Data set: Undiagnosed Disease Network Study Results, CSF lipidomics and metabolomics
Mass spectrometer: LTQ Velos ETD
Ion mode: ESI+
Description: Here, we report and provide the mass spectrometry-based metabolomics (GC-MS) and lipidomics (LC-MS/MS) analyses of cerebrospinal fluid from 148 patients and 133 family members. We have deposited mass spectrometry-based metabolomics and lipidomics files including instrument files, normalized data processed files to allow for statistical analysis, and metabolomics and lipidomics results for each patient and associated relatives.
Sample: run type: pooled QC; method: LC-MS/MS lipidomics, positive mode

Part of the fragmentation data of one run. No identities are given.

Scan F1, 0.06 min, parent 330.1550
++++, over 70%	186.0722
+++, 30 to 70%	313.2198
++, 10 to 30%	145.1274, 187.1707, 207.1472, 211.0144, 238.2842, 245.0379, 258.1244, 270.1135, 294.0436, 312.1777
+, up to 10%	74.9882, 254.0496

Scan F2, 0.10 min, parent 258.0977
++++, over 70%	241.2170
+++, 30 to 70%	198.0880, 215.1954, 240.1161
++, 10 to 30%	186.0856, 197.0943, 217.0662, 223.1740, 229.2204
+, up to 10%	180.0573, 190.0969, 199.1011, 202.1777, 229.9650

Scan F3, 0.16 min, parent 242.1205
++++, over 70%	224.1983
+++, 30 to 70%	182.1842
++, 10 to 30%	81.0578, 86.0518, 169.0818, 195.1132, 196.0612, 200.0704, 225.1593
+, up to 10%	109.0174, 156.8583, 183.0685, 187.2402, 197.9375

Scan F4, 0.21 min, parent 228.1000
++++, over 70%	193.1372, 211.2009
+++, 30 to 70%	182.1233, 187.0095, 205.0041
++, 10 to 30%	94.9425, 153.1827, 165.0576, 168.1233, 169.1021, 170.1641, 175.0257, 186.2144, 192.2348

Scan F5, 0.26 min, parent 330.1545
++++, over 70%	186.0985, 312.0917, 313.0966
+++, 30 to 70%	145.0224, 258.0388
++, 10 to 30%	207.1628, 238.2748, 244.9990, 256.1711, 270.2166, 270.9501, 272.2263, 293.0442, 294.0887

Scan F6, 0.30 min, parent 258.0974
++++, over 70%	241.1436
+++, 30 to 70%	198.1329, 240.1981
++, 10 to 30%	80.8803, 98.1285, 198.9383, 199.9781, 205.1780, 211.9314, 222.9143
+, up to 10%	172.8123, 213.0685, 215.1378, 216.0772

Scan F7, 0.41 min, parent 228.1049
++++, over 70%	193.0807, 210.1843, 211.1584
++, 10 to 30%	126.1558, 164.9536, 169.1389, 170.1238, 172.1630, 173.1714, 175.1845, 182.1578, 201.0967
+, up to 10%	121.1297, 214.0244

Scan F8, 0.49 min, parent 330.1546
++++, over 70%	186.0967
+++, 30 to 70%	312.2781, 313.2065
++, 10 to 30%	145.0654, 207.1941, 211.1421, 213.1644, 238.2610, 244.9212, 258.1956, 270.2208, 271.0244, 272.2133, 294.9845

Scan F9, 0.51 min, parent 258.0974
++++, over 70%	241.2013
+++, 30 to 70%	199.0911, 200.0563
++, 10 to 30%	109.0566, 122.1015, 184.0088, 185.8772, 197.1028, 197.9581, 215.1526, 217.0123, 225.2444, 240.1469
+, up to 10%	213.1051

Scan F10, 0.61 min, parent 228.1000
++++, over 70%	193.1315, 210.1386
+++, 30 to 70%	211.2067
++, 10 to 30%	148.0058, 153.0565, 184.1318
+, up to 10%	97.1321, 109.1093, 171.1159, 175.1834, 182.9892, 186.1499, 186.9363, 191.9363

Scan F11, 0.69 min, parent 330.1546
++++, over 70%	186.1262
+++, 30 to 70%	145.1402, 244.9037, 270.8333, 311.3218, 312.1351, 313.1752
++, 10 to 30%	207.0942, 258.2345, 270.0533, 271.9276, 273.1137, 289.0215, 300.9184

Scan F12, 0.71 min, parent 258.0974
++++, over 70%	240.2834, 241.1474
+++, 30 to 70%	198.9588, 201.1615
++, 10 to 30%	72.0620, 80.9576, 109.1369, 141.0280, 183.0767, 196.9815, 198.1035, 200.0463, 216.9578, 230.2221
